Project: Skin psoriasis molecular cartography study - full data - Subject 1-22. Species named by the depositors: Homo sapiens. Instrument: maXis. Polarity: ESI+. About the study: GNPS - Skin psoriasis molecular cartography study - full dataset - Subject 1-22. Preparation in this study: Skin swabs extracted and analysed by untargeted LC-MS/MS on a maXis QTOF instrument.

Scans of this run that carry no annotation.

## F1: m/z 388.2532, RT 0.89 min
major (above 15% of base peak) | 371.2276 388.2482
minor (below 15%) | 110.0711 133.0856 177.1084 207.1109 229.1253 283.1743 369.1756 372.2321

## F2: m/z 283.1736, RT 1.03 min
major (above 15% of base peak) | 114.0887 133.0835 136.0710 169.0501 177.1198 219.1368 247.1365 265.1432 265.1799 283.1750

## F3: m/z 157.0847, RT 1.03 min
major (above 15% of base peak) | 97.0638 157.0837
minor (below 15%) | 85.0659 101.0734 110.0702 111.0776 115.0600 140.0813 141.0916 148.0267

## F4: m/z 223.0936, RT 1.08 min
major (above 15% of base peak) | 120.0802 166.0886 223.0964
minor (below 15%) | 99.0422 103.0736 134.0579 144.1084 177.1054 177.1651 187.1328

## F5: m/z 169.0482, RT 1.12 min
major (above 15% of base peak) | 141.0563 151.0959 169.0460
minor (below 15%) | 85.0823 100.0730 109.0310 109.0624 129.0542 138.0693 159.0326

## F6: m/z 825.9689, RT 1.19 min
major (above 15% of base peak) | 693.9476 825.9682
minor (below 15%) | 223.9821 234.9588 245.8988 266.8822 337.8947 469.9177 581.9337 583.9311

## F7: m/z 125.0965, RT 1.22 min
major (above 15% of base peak) | 125.0960
minor (below 15%) | 107.0860

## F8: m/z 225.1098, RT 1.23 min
major (above 15% of base peak) | 171.0928 176.0728 225.1107
minor (below 15%) | 101.0612 114.0900 132.1043 149.1159 165.0572 166.0829 208.1200

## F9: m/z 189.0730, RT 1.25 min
major (above 15% of base peak) | 118.0644 144.0837 146.0595 170.0603 189.0740
minor (below 15%) | 125.0592 137.0626 147.0620 160.0792 187.0632

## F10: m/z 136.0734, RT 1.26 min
major (above 15% of base peak) | 136.0709
minor (below 15%) | 89.0612

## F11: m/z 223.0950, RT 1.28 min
major (above 15% of base peak) | 120.0814 166.0840 175.1187 177.1057 223.0952
minor (below 15%) | 150.0267 174.0800 180.0591 191.0309 213.0503

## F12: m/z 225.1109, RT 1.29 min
major (above 15% of base peak) | 225.1083
minor (below 15%) | 85.0300 95.0872 127.1148 131.0751 139.0741 149.1352 151.1514 166.1342 207.1360

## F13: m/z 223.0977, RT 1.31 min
major (above 15% of base peak) | 120.0814 123.0839 133.0999 153.0908 166.0890 177.0956 195.1207 204.1514 205.0924 205.1576

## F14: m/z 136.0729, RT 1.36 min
major (above 15% of base peak) | 107.0867 136.0716

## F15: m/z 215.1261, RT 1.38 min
major (above 15% of base peak) | 215.1263
minor (below 15%) | 109.0608 135.0795 143.1068 153.1112 175.0590 178.0935 197.1181 199.0945 213.1814

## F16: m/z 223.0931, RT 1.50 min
major (above 15% of base peak) | 223.0946
minor (below 15%) | 99.0464 154.0555 164.0399 165.1260 166.1547 167.1019 177.0524 189.1116 204.9666

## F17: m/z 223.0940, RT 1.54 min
major (above 15% of base peak) | 162.0944 223.0960
minor (below 15%) | 87.0791 99.0459 111.0438 120.0793 179.0889 184.0297 204.0939 207.1017

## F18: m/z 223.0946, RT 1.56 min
major (above 15% of base peak) | 223.0940
minor (below 15%) | 95.0939 109.0974 121.0828 164.0415 196.0635 205.0121 205.1432 207.1274 209.1276

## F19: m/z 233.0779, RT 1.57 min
major (above 15% of base peak) | 217.1096 233.0777
minor (below 15%) | 140.0806 179.1183 188.9658 197.1170 199.1305 204.0624 216.1596 227.9697

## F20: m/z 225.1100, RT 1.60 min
major (above 15% of base peak) | 225.1107
minor (below 15%) | 135.0851 147.0773 158.0991 163.0919 165.0909 180.1696 191.1385 209.1288 209.1524

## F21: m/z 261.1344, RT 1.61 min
major (above 15% of base peak) | 261.1318
minor (below 15%) | 130.0471 132.1005 133.1095 144.0779 172.0955 197.0658 198.1094 217.0929 244.1189

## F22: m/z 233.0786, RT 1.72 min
major (above 15% of base peak) | 233.0784
minor (below 15%) | 113.0589 151.0724 169.0863 173.0802 181.0867 193.0267 197.1113 213.0666 217.0117

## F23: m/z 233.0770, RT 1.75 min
major (above 15% of base peak) | 217.1059 233.0770
minor (below 15%) | 133.0991 163.1843 169.0575 181.0875 197.0835 198.1194 203.0768 215.1181

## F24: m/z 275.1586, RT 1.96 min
major (above 15% of base peak) | 107.0735 111.0776 116.0350 129.0667 162.0406 188.0692 256.1522 257.1470 258.1530 273.1714

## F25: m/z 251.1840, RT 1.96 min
major (above 15% of base peak) | 95.0875 117.0922 163.0740 217.1459 232.1555 235.0976 235.1562 243.0180 244.1279 251.1852

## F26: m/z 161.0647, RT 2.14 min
major (above 15% of base peak) | 143.0698 161.0634
minor (below 15%) | 91.9465 115.0751 117.0375 124.9515 133.0317 139.0500 141.9603 148.0576

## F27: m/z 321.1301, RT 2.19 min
major (above 15% of base peak) | 319.1389 321.1333
minor (below 15%) | 146.1188 161.0688 247.0169 248.1314 261.1359 267.1652 274.1188 305.1042

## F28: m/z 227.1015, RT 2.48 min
major (above 15% of base peak) | 155.0683 209.1563 227.1026
minor (below 15%) | 127.1133 149.0609 161.0689 181.0520 205.0900 207.0519 211.0918

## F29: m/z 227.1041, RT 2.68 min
major (above 15% of base peak) | 205.0916 209.1542 227.1039
minor (below 15%) | 95.0879 127.0766 135.0802 149.0610 161.0625 183.0731 189.0461

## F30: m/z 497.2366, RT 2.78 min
major (above 15% of base peak) | 497.2355
minor (below 15%) | 151.0409 181.0488 185.0803 239.0843 249.1142 281.1381 283.1546 298.1616 495.2421

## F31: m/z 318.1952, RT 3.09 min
major (above 15% of base peak) | 89.0596 133.0860 177.1109 221.1387 245.0673 283.1546
minor (below 15%) | 239.1483 281.1824 284.1572 299.1488

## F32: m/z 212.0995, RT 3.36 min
major (above 15% of base peak) | 105.0333 149.0595
minor (below 15%) | 150.0626

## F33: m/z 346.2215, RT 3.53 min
major (above 15% of base peak) | 125.0951 143.1057 153.0874 211.1308 273.1672 275.2033 293.2119 294.2124 311.1832 311.2145

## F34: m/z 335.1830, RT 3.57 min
major (above 15% of base peak) | 335.1825
minor (below 15%) | 107.0834 137.0623 149.0585 167.0675 222.0765 315.1680 319.1941 333.1680 333.2080

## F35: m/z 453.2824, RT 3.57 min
major (above 15% of base peak) | 451.2633 453.2823
minor (below 15%) | 89.0611 133.0840 177.1165 201.1173 267.1581 435.2625 451.1915 451.2325

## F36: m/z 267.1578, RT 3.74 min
major (above 15% of base peak) | 251.1885 267.1547
minor (below 15%) | 121.0988 125.0964 138.1381 173.0834 205.1189 231.1532 248.0933 251.1313

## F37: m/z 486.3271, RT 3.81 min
major (above 15% of base peak) | 129.0900 325.1424 486.3277
minor (below 15%) | 89.0593 205.0941 267.1537 415.2414 451.2603 469.2363 484.2653

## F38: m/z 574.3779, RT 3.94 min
major (above 15% of base peak) | 574.3806
minor (below 15%) | 89.0606 147.1011 227.1655 359.1102 393.1152 557.2939 557.3622 571.3401 572.3608

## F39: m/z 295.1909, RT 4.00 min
major (above 15% of base peak) | 125.0581 199.0755 209.1169 219.0776 223.0737 237.0939 279.1394 293.1717 293.2151 295.1874

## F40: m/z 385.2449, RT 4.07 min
major (above 15% of base peak) | 103.0768 133.0892 183.0989 293.1758 349.2037 351.2125 367.2109 367.2655 383.2090 385.2407

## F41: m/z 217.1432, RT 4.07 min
major (above 15% of base peak) | 125.0927 153.1260 181.1190 199.0988 217.1457
minor (below 15%) | 95.0834 135.0918 155.0763 198.0709 201.1120

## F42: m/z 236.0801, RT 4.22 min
major (above 15% of base peak) | 155.0709 236.0808
minor (below 15%) | 111.0779 156.0728 163.0274 181.0434 181.0643 203.0220 214.0781 219.1483

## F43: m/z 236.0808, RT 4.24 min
major (above 15% of base peak) | 155.0713 185.0133 236.0789
minor (below 15%) | 101.0594 111.0430 163.0265 215.0738 218.1088 219.1518 229.0709

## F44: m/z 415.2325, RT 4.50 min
major (above 15% of base peak) | 415.2312
minor (below 15%) | 97.1025 125.0948 135.0785 189.1110 209.1219 227.1286 361.2344 379.2482 397.2246

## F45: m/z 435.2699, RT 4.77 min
major (above 15% of base peak) | 399.2350 433.2578 435.2725
minor (below 15%) | 155.0716 227.1282 229.1424 240.2284 245.1435 417.2188 433.2187

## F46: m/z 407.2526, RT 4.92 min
major (above 15% of base peak) | 139.0500 407.2534
minor (below 15%) | 99.0792 121.0386 157.1221 189.1259 270.2458 389.2469 405.1827 405.2279

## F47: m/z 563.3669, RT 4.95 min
major (above 15% of base peak) | 561.3344 563.3676
minor (below 15%) | 227.1278 371.1450 373.1877 397.2251 415.2336 447.2791 525.2669 543.2858

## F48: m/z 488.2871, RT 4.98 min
major (above 15% of base peak) | 181.1206 189.1103 227.1268 228.1289 245.1362 283.1559 453.2451 453.3312 454.2511 455.2721

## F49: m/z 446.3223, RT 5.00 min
major (above 15% of base peak) | 115.0869 226.2159 227.2200 297.2533 446.3233
minor (below 15%) | 270.2432 287.2717 288.2696 298.2539 431.2540

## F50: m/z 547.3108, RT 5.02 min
major (above 15% of base peak) | 227.1264 245.1445 359.2031 369.2251 511.2916 511.3238 529.3044 545.3058 545.3523 547.3168

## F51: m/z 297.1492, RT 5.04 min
major (above 15% of base peak) | 95.0880 111.0793 177.1651 237.0898 239.0969 245.1952 279.1347 279.2328 280.1441 297.1496

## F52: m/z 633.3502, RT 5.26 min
major (above 15% of base peak) | 163.1101 189.1124 227.1286 407.2401 415.2296 427.2325 577.3378 595.3470 615.3480 631.3516

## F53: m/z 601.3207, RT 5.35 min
major (above 15% of base peak) | 189.1108 227.1270 311.1292 397.2224 413.2180 414.2184 583.3135 584.3132
minor (below 15%) | 245.1351 415.2366

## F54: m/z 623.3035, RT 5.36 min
major (above 15% of base peak) | 623.3043
minor (below 15%) | 190.9520 191.1175 209.0773 211.0922 230.2536 540.0182 620.4054 621.3707 621.4139

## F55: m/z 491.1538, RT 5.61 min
major (above 15% of base peak) | 149.0600 334.0958 475.1073
minor (below 15%) | 105.0332 160.9928 267.0530 335.0997 371.0779 389.0879 488.3299

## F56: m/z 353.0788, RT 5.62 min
major (above 15% of base peak) | 113.1358 291.2072 337.0991 337.1260 351.2100 353.0781
minor (below 15%) | 85.0994 93.0804 275.2590 315.2258

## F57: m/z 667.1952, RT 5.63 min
major (above 15% of base peak) | 337.1075 353.0785 354.0808 665.3994
minor (below 15%) | 227.1245 338.1070 351.1190 351.2192 351.2492 355.0839

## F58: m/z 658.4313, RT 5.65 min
major (above 15% of base peak) | 308.2935 344.3159 345.3206
minor (below 15%) | 227.1265 278.2856 290.2829 309.2985 326.3071 337.1049 469.2426

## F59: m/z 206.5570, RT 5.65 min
major (above 15% of base peak) | 105.0339 197.0133
minor (below 15%) | 106.0353 160.9903 200.9787 204.0577 205.0342

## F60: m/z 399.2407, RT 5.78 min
major (above 15% of base peak) | 151.0963 319.2858 320.2891
minor (below 15%) | 133.0852 152.0991 209.1239 319.3402 363.2484 381.1693 399.2434
